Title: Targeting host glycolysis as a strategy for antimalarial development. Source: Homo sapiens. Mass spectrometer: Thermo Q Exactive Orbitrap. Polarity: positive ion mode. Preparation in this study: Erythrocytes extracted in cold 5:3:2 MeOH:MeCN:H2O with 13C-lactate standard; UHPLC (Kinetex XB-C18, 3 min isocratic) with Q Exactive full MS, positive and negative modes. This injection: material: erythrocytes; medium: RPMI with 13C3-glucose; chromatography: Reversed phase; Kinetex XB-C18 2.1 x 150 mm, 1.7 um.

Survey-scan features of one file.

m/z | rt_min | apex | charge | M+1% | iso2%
314.011 | 1.22 | 2.3e6 | - | - | -
147.044 | 1.22 | 2.2e6 | - | - | -
104.053 | 1.22 | 2.2e6 | - | - | -
102.003 | 1.22 | 1.9e6 | - | - | -
857.871 | 1.22 | 1.8e6 | - | - | -
363.836 | 1.22 | 1.7e6 | 2 | 35 | -
300.278 | 1.22 | 1.6e6 | 2 | 44 | -
507.354 | 1.22 | 1.5e6 | - | - | -
119.050 | 1.22 | 1.3e6 | - | - | -
101.007 | 1.22 | 1.3e6 | - | - | -
659.979 | 1.22 | 1.2e6 | - | - | -
319.505 | 1.22 | 1.1e6 | - | - | -
411.586 | 1.22 | 1.1e6 | - | - | -
205.119 | 1.22 | 1.1e6 | - | - | -
731.349 | 1.22 | 1.0e6 | 3 | 82 | -
368.339 | 1.22 | 1.0e6 | - | - | -
101.006 | 1.22 | 9.6e5 | - | - | -
371.844 | 1.22 | 9.4e5 | - | - | -
514.231 | 1.22 | 9.1e5 | - | - | -
614.358 | 1.22 | 8.4e5 | - | - | -
294.873 | 1.22 | 8.1e5 | - | - | -
372.094 | 1.22 | 7.8e5 | - | - | -
121.084 | 1.22 | 7.2e5 | - | - | -
549.015 | 1.22 | 5.0e5 | - | - | -
180.017 | 1.22 | 3.8e5 | - | - | -
243.572 | 1.22 | 3.7e5 | - | - | -
414.215 | 1.23 | 2.4e7 | 1 | 20 | 7
779.610 | 1.23 | 8.3e6 | - | - | -
714.726 | 1.23 | 8.2e6 | - | - | -
166.086 | 1.23 | 8.0e6 | 1 | 11 | -
714.559 | 1.23 | 7.5e6 | - | - | -
439.012 | 1.23 | 7.2e6 | - | - | -
779.701 | 1.23 | 7.2e6 | - | - | -
439.414 | 1.23 | 6.7e6 | - | - | -
789.467 | 1.23 | 4.4e6 | 1 | 51 | -
439.614 | 1.23 | 3.6e6 | - | - | -
714.977 | 1.23 | 3.1e6 | - | - | -
714.391 | 1.23 | 2.6e6 | - | - | -
715.061 | 1.23 | 2.5e6 | - | - | -
659.903 | 1.23 | 1.8e6 | - | - | -
